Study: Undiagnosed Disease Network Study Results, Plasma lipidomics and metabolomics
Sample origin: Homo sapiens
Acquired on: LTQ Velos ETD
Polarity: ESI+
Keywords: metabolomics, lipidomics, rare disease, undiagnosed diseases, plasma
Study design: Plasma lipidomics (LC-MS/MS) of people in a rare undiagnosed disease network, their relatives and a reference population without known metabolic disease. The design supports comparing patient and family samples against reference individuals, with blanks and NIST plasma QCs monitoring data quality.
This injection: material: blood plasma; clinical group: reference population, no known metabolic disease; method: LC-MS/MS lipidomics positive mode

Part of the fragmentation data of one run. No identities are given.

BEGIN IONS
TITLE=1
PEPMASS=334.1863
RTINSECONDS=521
317.1571 100
316.2007 78
306.1766 9
299.2703 19
298.3434 12
288.3016 8
274.1861 22
260.2783 10
225.2228 9
215.1828 18
204.1794 14
171.0840 41
169.1394 25
167.1456 14
157.1023 33
151.1567 11
149.1463 10
141.1559 12
131.0435 11
127.1492 10
125.1344 11
123.1292 20
115.1394 22
113.0811 30
109.1419 20
99.1000 18
97.0614 36
85.0906 10
END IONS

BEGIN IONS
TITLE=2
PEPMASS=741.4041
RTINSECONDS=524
724.5395 46
723.5275 40
722.6879 11
683.3724 100
681.4396 17
680.7100 6
667.4323 7
653.4301 7
639.3618 6
611.3673 26
555.2669 6
553.2849 9
523.4305 9
522.3152 38
521.4715 20
511.2350 6
509.2404 6
469.3047 6
467.3157 7
439.2562 10
425.2895 6
383.1840 5
381.2164 6
379.2738 5
367.2903 5
365.1736 5
309.2707 9
219.2289 10
END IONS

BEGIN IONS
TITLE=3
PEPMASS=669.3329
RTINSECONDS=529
669.3328 84
613.2705 100
557.2081 33
369.1834 56
339.1729 2
313.1207 11
283.1104 4
245.0943 3
181.0265 4
END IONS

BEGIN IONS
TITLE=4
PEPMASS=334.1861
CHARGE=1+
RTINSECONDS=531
325.1365 6
317.2012 100
316.3245 78
315.2656 7
299.1895 19
292.1316 6
290.2419 8
274.1920 13
271.2694 6
267.2045 8
246.2877 6
215.1947 17
204.1891 9
187.1461 10
169.2017 20
167.1520 14
157.1625 22
155.1345 6
152.0892 6
151.1945 5
149.1291 11
139.1089 10
131.1027 6
113.0617 15
111.1503 16
109.0694 17
99.1224 14
97.0885 24
END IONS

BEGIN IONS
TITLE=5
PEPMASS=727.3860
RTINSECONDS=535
710.5754 28
709.5720 100
708.8579 37
683.3881 22
681.6714 21
669.4230 98
667.2988 76
653.3046 31
651.5298 22
639.4568 40
629.2657 30
597.3526 84
595.4204 18
553.1987 25
541.4125 20
539.4001 26
483.1970 44
481.2856 23
467.2342 20
439.3077 24
425.1935 28
409.3197 21
397.1999 19
395.2639 25
383.1890 18
367.0883 19
325.1947 20
309.1704 20
END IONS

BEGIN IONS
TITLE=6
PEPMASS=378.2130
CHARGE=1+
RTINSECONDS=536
361.2903 83
360.3242 100
359.3236 20
343.1986 29
341.7412 11
327.2523 9
320.3701 7
319.2719 21
318.0808 18
315.1570 8
271.2299 9
248.2562 26
231.2401 8
196.1677 10
195.2106 11
169.1940 8
159.1953 11
157.0586 58
155.1042 14
141.1498 29
139.1401 10
137.1222 9
123.1301 21
115.1407 37
113.0487 28
111.1277 28
101.1300 15
97.1042 38
END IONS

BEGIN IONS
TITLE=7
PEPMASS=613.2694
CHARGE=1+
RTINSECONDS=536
613.2699 37
557.2076 82
501.1447 9
369.1831 29
327.1364 3
313.1204 100
297.1262 3
283.1100 12
257.0580 3
245.0942 8
239.0474 2
227.0474 5
189.0314 5
181.0264 7
END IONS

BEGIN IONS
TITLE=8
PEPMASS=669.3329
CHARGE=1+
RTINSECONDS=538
669.3322 42
613.2698 94
557.2075 55
501.1449 4
383.1983 4
369.1830 100
353.1884 2
339.1722 3
313.1204 32
283.1097 12
245.0942 7
227.0474 3
189.0315 3
181.0263 18
END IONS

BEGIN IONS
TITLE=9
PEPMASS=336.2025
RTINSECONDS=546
319.8257 7
319.2066 89
318.2143 100
308.2585 7
301.3082 30
300.1911 16
292.1427 6
285.1866 8
278.3071 9
276.1954 22
273.2215 8
259.0775 4
252.1102 4
248.2774 9
222.1376 6
210.0943 6
209.1984 6
195.2020 6
178.2295 6
175.1516 4
169.1889 5
157.2047 4
139.1729 4
123.1574 7
115.0325 10
111.0938 7
99.0591 6
97.0667 9
END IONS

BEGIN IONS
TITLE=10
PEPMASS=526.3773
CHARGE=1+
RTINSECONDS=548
509.0077 3
508.3810 90
507.4191 100
506.5764 4
186.0669 4
185.0494 10
184.0839 33
END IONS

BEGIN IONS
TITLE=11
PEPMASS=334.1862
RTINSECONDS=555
317.1341 100
316.2424 53
299.1830 19
276.1766 8
274.2882 6
242.7271 7
229.2007 5
215.1949 26
204.1573 7
171.0175 20
169.1913 21
167.1810 15
157.1636 18
155.1670 9
149.1353 18
141.1030 7
139.1216 9
131.1355 10
127.0431 8
125.1175 6
123.0268 11
115.1134 20
113.0640 13
111.0756 15
109.0615 13
101.0609 26
99.0600 25
97.0536 18
END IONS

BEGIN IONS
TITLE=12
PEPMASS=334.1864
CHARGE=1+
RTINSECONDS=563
317.1852 100
316.2337 73
306.1978 10
299.1458 18
298.3296 6
275.1558 6
274.2058 7
260.2462 5
257.2608 7
243.1649 6
215.2079 22
204.1268 8
187.1359 12
171.1217 32
169.1380 23
167.1592 15
157.1809 12
149.0360 15
141.1592 8
131.1488 9
123.1261 9
115.0599 21
113.0744 22
111.1203 13
109.1376 10
101.0634 26
99.1247 11
97.0879 31
END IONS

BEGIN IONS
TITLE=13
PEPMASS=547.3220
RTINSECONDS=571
530.3962 39
529.4797 100
528.6072 20
512.4136 9
511.4766 12
503.4469 9
501.3564 5
493.4405 4
489.3341 13
488.3770 7
487.2933 38
485.4389 9
473.3902 6
459.3294 13
447.4059 6
443.3670 4
433.3876 5
417.3552 15
415.2775 7
405.2091 4
403.3401 4
377.2535 6
361.2999 4
357.3215 4
341.3202 4
335.3543 4
329.1917 4
269.1934 4
END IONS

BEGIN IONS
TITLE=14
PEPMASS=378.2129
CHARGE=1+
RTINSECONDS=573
361.2666 66
360.3049 100
359.4127 19
343.2936 18
342.2516 6
333.3350 6
319.1913 6
318.2469 16
315.3698 6
283.2699 6
248.1085 27
231.1941 6
195.1599 9
183.2314 7
159.1988 8
157.0668 39
155.0423 6
151.1453 8
141.0865 13
137.0739 7
125.0983 8
123.1242 14
115.1440 26
113.1532 21
111.1364 15
101.1276 16
98.9579 38
97.1302 28
END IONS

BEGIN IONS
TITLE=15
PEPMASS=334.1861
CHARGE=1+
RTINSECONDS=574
317.2288 100
316.1855 54
299.1645 18
298.1762 7
274.2136 12
267.2489 8
256.8769 5
242.8871 8
215.1960 28
204.0478 10
187.1505 9
185.1454 4
171.1508 13
169.0863 25
167.1579 8
157.1357 15
155.1765 5
149.0759 10
141.1254 11
139.1358 4
131.1216 5
127.1629 6
125.0217 6
115.0623 18
113.1031 12
111.0279 11
109.1203 9
99.1055 15
END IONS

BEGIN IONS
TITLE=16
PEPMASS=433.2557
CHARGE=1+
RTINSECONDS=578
424.7376 5
416.2198 47
415.3353 100
414.5031 9
405.3280 5
398.2844 6
397.2850 11
391.3315 3
389.3035 7
387.3644 6
375.3000 5
373.2654 15
371.3910 3
369.3061 3
359.2388 3
356.3506 3
345.2700 12
327.1924 3
323.0388 4
321.0326 5
319.1966 4
313.2794 3
303.2595 5
283.3274 4
251.2220 4
191.1809 3
165.0925 6
113.0487 3
END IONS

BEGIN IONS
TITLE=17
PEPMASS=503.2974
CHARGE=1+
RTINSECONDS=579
494.4207 3
486.2924 34
485.4236 100
484.4875 11
475.4218 3
468.2466 6
467.4117 24
459.3169 8
457.4962 3
445.2704 9
443.3480 15
441.4466 5
431.3872 3
427.2581 4
415.3480 16
405.2617 5
389.3766 4
383.2897 3
375.3636 4
373.2632 7
371.2377 6
355.3388 4
326.9400 4
281.1933 5
253.1189 4
223.1745 4
221.0956 3
123.1613 3
END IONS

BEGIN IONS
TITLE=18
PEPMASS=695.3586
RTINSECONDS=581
678.5191 28
677.4888 100
676.4121 23
660.6646 16
651.6048 15
637.6010 33
635.4441 54
634.3141 15
621.4888 19
619.5208 17
607.4939 24
595.4174 16
591.4848 14
581.3868 38
565.3954 45
549.2805 21
537.3823 17
521.5688 17
507.3198 27
495.4403 23
463.4105 16
451.3394 31
437.2758 20
421.2446 21
395.1642 16
393.3170 18
365.2699 23
351.3217 16
END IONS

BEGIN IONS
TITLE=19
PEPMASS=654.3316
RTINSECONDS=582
637.3072 56
598.2245 100
597.2192 16
542.1620 28
541.1558 10
525.1711 3
442.2563 3
409.0614 5
386.1678 4
384.0432 3
374.1937 6
373.1877 7
362.0088 2
330.1025 6
329.1005 4
311.2971 3
196.9302 2
181.0797 2
END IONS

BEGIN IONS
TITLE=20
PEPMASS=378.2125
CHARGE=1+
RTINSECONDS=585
361.2341 89
360.3084 100
343.3671 17
342.6921 12
336.3545 7
320.2540 8
318.2656 11
290.2452 9
248.2273 34
231.2368 15
195.1423 11
171.2015 9
169.1790 8
165.1951 7
159.0399 7
157.1289 37
155.1518 7
153.1569 7
141.1634 29
137.1817 14
123.1551 22
115.1322 29
113.0794 32
111.0579 26
101.1154 15
99.1152 54
97.0457 27
85.1095 11
END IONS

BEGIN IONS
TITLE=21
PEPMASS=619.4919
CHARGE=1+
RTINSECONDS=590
601.5022 4
339.2795 100
337.2713 4
END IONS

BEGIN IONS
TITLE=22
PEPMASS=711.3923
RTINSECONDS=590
653.3365 8
621.3118 5
597.2766 3
448.1732 5
447.1702 28
370.1869 13
369.1832 100
181.0265 3
123.0418 2
END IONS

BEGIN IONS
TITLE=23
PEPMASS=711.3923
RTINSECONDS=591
693.5506 2
653.4131 100
652.7897 11
447.1817 3
369.2211 14
END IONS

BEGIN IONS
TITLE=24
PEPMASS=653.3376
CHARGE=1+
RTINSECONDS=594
653.3411 14
621.3115 7
597.2772 8
597.2187 8
541.1610 4
447.1702 31
373.1891 2
369.1832 100
353.1877 2
267.1513 3
181.0264 23
147.1171 3
END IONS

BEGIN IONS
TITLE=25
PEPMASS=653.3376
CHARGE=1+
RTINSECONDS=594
621.4078 3
597.3049 29
447.2060 28
369.2014 100
END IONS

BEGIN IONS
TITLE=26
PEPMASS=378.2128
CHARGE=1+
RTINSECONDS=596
361.2400 69
360.3472 100
359.4363 7
343.2566 23
342.2855 9
337.3114 8
334.2773 7
331.4049 8
320.2870 9
318.3153 14
290.2403 6
289.2188 7
264.1168 5
251.1364 5
248.3134 17
195.2213 8
159.1665 5
157.1816 20
153.1731 7
142.1579 5
141.0864 15
137.0954 6
115.1214 24
113.0611 28
109.1188 8
101.0746 14
99.0477 44
97.1080 18
END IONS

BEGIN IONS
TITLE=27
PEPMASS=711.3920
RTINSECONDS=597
653.3378 10
621.3086 5
597.2762 3
447.1700 32
369.1829 100
237.1099 3
END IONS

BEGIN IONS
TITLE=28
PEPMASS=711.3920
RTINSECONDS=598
693.4308 5
653.3312 100
651.4290 3
597.2723 2
581.3403 2
369.2561 12
END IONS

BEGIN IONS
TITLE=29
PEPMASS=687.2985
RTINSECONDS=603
687.2990 42
632.2407 16
631.2365 100
576.1772 6
575.1738 47
519.1110 6
388.1531 4
387.1497 40
331.0872 9
198.9928 7
END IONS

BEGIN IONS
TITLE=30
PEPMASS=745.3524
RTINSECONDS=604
708.5018 2
688.3029 17
687.2988 79
672.2922 2
632.2411 6
631.2366 46
575.1802 5
387.1483 8
353.1668 2
325.1617 3
311.1451 3
264.9530 2
255.1238 3
253.1424 3
237.1082 2
211.0959 4
197.0782 3
195.0996 7
185.0775 8
184.0738 100
181.0842 6
177.1127 6
156.8296 2
137.0581 4
133.0862 19
123.0416 8
99.0439 2
97.0648 4
END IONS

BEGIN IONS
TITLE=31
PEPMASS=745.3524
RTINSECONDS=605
728.7274 15
727.7201 44
726.6647 5
709.7381 3
701.4574 2
687.4240 100
686.3160 3
685.2427 8
657.6231 2
615.4815 6
613.4083 2
557.4540 2
503.4557 2
397.3461 2
184.0007 11
END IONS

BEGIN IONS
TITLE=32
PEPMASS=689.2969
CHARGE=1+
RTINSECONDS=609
689.2968 22
633.2347 100
632.2386 28
631.2316 3
577.1717 71
576.1760 21
575.1724 6
521.1086 12
520.1154 4
389.1466 55
388.1525 15
387.1494 11
333.0837 19
332.0901 4
331.0869 6
239.0470 3
200.9893 15
198.9925 7
184.0735 2
END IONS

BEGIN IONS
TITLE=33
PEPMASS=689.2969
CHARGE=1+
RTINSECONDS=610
671.5933 5
633.2952 100
632.3622 26
631.3734 4
577.2507 5
389.1578 2
END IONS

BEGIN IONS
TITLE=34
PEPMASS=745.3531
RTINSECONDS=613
687.3026 5
631.2432 4
467.5051 3
295.1527 4
269.1307 3
255.1176 4
253.2757 3
239.1276 3
211.1404 2
197.0779 4
195.1010 6
185.0771 9
184.0736 100
181.0831 6
177.1133 7
171.1194 2
137.0572 4
133.0864 17
123.0421 7
105.0050 3
END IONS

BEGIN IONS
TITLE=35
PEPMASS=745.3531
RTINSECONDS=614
728.6127 45
727.4669 100
710.5505 8
701.3824 9
687.4678 21
685.3085 21
671.4254 5
657.4221 8
617.4231 4
615.3264 14
613.2411 4
557.3575 4
541.3506 4
501.3259 7
499.3870 5
457.3917 4
441.2288 6
429.1824 4
415.2557 4
399.0618 4
369.1673 4
367.3235 5
327.2522 4
323.1639 4
313.2744 4
311.2767 7
309.1479 4
184.1303 9
END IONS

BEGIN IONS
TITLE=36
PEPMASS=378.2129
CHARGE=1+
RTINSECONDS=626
361.3071 100
360.3326 89
343.3292 23
342.7009 27
336.3100 10
320.3468 10
319.1920 12
318.2473 30
311.3460 9
290.2634 13
248.2658 39
231.1502 10
196.2115 10
182.9649 10
171.1481 11
165.0969 9
157.0924 65
155.1026 10
141.1633 35
125.1150 10
123.1663 28
115.1559 30
113.0808 33
111.0801 28
109.1418 13
101.0698 39
97.1331 35
85.1155 18
END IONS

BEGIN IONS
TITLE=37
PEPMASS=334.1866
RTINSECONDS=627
317.2022 100
316.1529 67
306.1160 6
299.2498 29
292.1245 6
283.2240 7
274.2824 12
271.1831 10
259.2435 6
257.1505 12
215.1526 28
204.2061 7
171.1391 20
169.1025 23
167.1366 20
157.1512 10
155.1301 7
153.0851 7
149.1706 22
143.0614 8
123.1665 15
115.0482 28
113.1236 27
111.1461 10
109.1093 13
101.1366 27
99.0310 23
97.1061 25
END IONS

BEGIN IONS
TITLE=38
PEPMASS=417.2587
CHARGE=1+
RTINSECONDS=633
401.2486 100
400.4481 34
383.2268 26
382.1740 4
372.0509 4
362.3004 25
360.9878 3
359.1682 3
358.2884 7
343.2090 4
341.2147 20
288.3099 2
287.2682 3
255.2659 3
213.2383 4
181.1286 4
171.1210 3
169.1969 5
167.0995 2
157.1607 9
153.1160 3
141.1450 4
139.1255 3
123.1626 6
121.0442 3
113.1065 8
109.0621 5
99.1281 10
END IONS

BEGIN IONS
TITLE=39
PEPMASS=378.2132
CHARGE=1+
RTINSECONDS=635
369.9034 7
361.3008 60
360.3434 100
343.2343 27
342.0459 15
332.2426 6
321.2967 5
320.3382 7
318.3036 16
262.1730 5
248.1792 25
247.1617 5
231.1494 8
163.1818 5
159.1714 8
157.1498 36
155.1728 8
142.1717 14
141.1553 6
125.1341 6
115.0736 33
113.1547 26
111.1036 18
101.1241 15
99.0506 40
97.1308 28
95.1167 8
85.0994 5
END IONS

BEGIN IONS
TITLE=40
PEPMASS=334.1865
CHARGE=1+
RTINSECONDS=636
317.2460 100
316.2959 49
299.2313 16
298.3454 12
288.2466 6
277.9912 4
274.1601 7
271.1266 6
257.1989 7
215.1703 19
204.1812 7
171.2182 14
169.1960 21
167.1989 5
157.1190 7
155.0893 6
149.1485 8
141.1723 4
139.0472 7
137.1302 5
131.0717 4
125.0560 4
123.0985 12
113.1540 12
111.1526 5
109.1221 7
101.0924 20
99.1115 13
END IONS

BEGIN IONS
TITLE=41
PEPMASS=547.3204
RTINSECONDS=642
538.7051 12
530.3539 67
529.4484 100
528.6677 38
512.4189 8
511.5119 12
503.0978 11
501.4237 8
489.3673 16
488.3185 5
487.2201 29
473.3905 8
459.3629 12
448.9547 5
447.3588 9
443.2336 5
428.2747 7
427.2471 6
417.1710 24
415.3055 5
403.0155 5
361.2947 6
329.1714 6
321.2900 5
319.2236 5
307.1375 5
303.1316 5
269.2425 6
END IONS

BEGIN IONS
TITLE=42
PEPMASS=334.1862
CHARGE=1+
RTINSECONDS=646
317.1652 100
316.2007 42
315.1722 3
305.9511 7
299.2161 21
298.2150 7
290.2507 7
288.1787 7
274.1631 8
271.1533 7
259.2036 4
225.1890 4
215.1726 8
206.1823 5
204.2144 4
183.1406 4
171.1052 17
169.1641 22
167.1839 14
157.1232 16
153.1835 4
148.9934 14
137.1400 9
131.1001 6
125.1630 4
123.1260 11
113.1411 20
97.0316 35
END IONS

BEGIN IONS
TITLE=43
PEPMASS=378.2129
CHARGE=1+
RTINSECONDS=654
361.2456 100
360.3280 95
359.3237 18
343.2163 22
342.2349 10
320.2785 11
318.1841 32
301.2964 7
262.2990 7
248.1934 43
231.1046 7
195.1294 10
170.9666 10
169.1965 7
165.1118 7
157.1093 44
142.1464 9
139.1793 8
137.0570 13
131.0816 12
123.1226 30
115.1432 34
113.0769 28
111.0155 21
101.1225 22
99.0317 46
98.0257 8
97.0968 30
END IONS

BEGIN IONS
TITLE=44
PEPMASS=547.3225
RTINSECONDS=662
538.6425 8
530.3703 37
529.5179 100
528.5949 29
515.4495 3
512.3259 6
511.4716 10
503.4479 6
501.4328 5
489.3695 10
487.3689 15
485.3911 3
473.2972 5
459.3410 8
457.0934 3
447.3747 4
445.4191 4
443.3102 3
417.3970 11
416.6947 4
377.2244 4
373.1434 3
361.2454 4
359.0483 4
307.0754 4
271.1264 3
265.2621 4
255.0816 3
END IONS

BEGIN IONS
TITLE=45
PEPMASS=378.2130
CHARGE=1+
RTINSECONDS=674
361.2716 89
360.3099 100
359.3826 16
343.2138 21
342.3631 10
336.2579 7
334.2116 9
327.1817 6
318.2433 18
290.1427 7
255.1991 6
248.2109 24
203.1525 6
196.1537 9
195.2170 9
171.2198 7
157.1176 28
142.1147 11
141.1506 21
137.1138 11
131.1118 6
123.0764 21
115.0787 31
113.0453 18
111.0641 21
109.1301 10
99.0372 54
85.1153 6
END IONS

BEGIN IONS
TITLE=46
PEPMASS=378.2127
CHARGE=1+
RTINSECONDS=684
361.2018 87
360.3054 100
343.2249 35
342.3382 17
336.3485 9
332.3961 10
327.3319 8
320.2174 11
319.2276 9
318.3821 23
317.6883 17
315.2668 13
311.2253 11
290.2683 9
289.3172 10
264.2296 11
248.0180 38
230.9902 9
157.1176 42
155.1172 12
141.1259 26
137.0655 15
115.0714 31
113.1193 28
111.0525 25
101.0889 25
98.9825 64
97.0674 22
END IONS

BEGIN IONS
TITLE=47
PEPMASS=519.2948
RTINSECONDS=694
510.8050 7
502.2746 41
501.4120 100
500.5130 25
487.4922 10
484.3291 14
483.4952 9
475.3599 13
473.4398 7
469.5186 6
461.3731 17
460.4257 6
459.2523 30
457.4189 12
445.4373 9
443.3080 6
431.3195 16
419.2532 6
405.2809 8
403.3247 8
401.2650 6
389.3141 16
387.2691 8
375.2982 6
361.2303 5
323.3196 5
313.1942 7
291.1618 6
END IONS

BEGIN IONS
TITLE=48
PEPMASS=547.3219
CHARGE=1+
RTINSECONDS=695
530.3222 47
529.4285 100
528.5167 25
513.3190 5
512.4136 13
511.4732 15
503.4229 11
501.4622 8
489.3511 21
487.2950 23
486.4668 5
485.3327 7
475.4654 5
473.4075 8
471.3294 6
459.3385 14
447.3695 6
433.2776 10
417.1398 25
403.2957 5
361.1938 5
357.2199 4
341.2831 4
329.2304 5
305.2822 4
303.1362 5
293.2866 5
285.1840 6
END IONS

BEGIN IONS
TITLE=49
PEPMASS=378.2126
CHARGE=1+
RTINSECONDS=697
369.4149 8
361.2887 71
360.3601 100
359.4221 21
343.1950 25
342.2031 9
336.3727 10
332.3201 8
320.2881 9
318.2583 17
315.2397 11
290.2999 11
289.2722 6
248.2034 28
231.0545 15
224.1613 8
171.1744 11
157.1070 33
155.1121 7
141.1319 23
139.1688 8
137.1409 9
123.1075 17
115.1183 28
111.1144 16
99.0695 55
97.0455 25
85.0590 16
END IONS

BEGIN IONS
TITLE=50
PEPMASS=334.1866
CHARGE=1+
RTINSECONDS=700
317.1125 100
316.1568 63
299.2053 24
298.0802 7
288.2932 7
274.2232 6
257.2417 6
243.1847 4
241.2684 5
225.2329 4
215.1500 20
211.1852 5
204.1799 6
180.0731 4
171.1669 19
169.1395 17
167.1577 8
165.1487 5
157.0348 22
155.0904 8
149.0600 13
131.1247 7
125.1390 6
123.0982 11
113.1361 15
109.0825 8
101.1261 18
98.9753 13
END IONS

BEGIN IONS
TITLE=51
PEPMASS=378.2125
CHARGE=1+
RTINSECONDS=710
361.2627 83
360.3137 100
359.4063 25
343.1426 23
342.2750 11
336.3569 7
334.1791 8
332.3056 6
320.2398 8
318.1520 19
315.1641 10
290.2385 17
289.2277 13
248.1740 32
228.7684 6
179.1600 6
159.1355 12
157.1215 38
151.1657 6
142.1465 7
141.0542 16
137.1165 12
123.0490 15
115.1131 23
113.0423 17
101.0975 20
99.0926 33
95.0674 12
END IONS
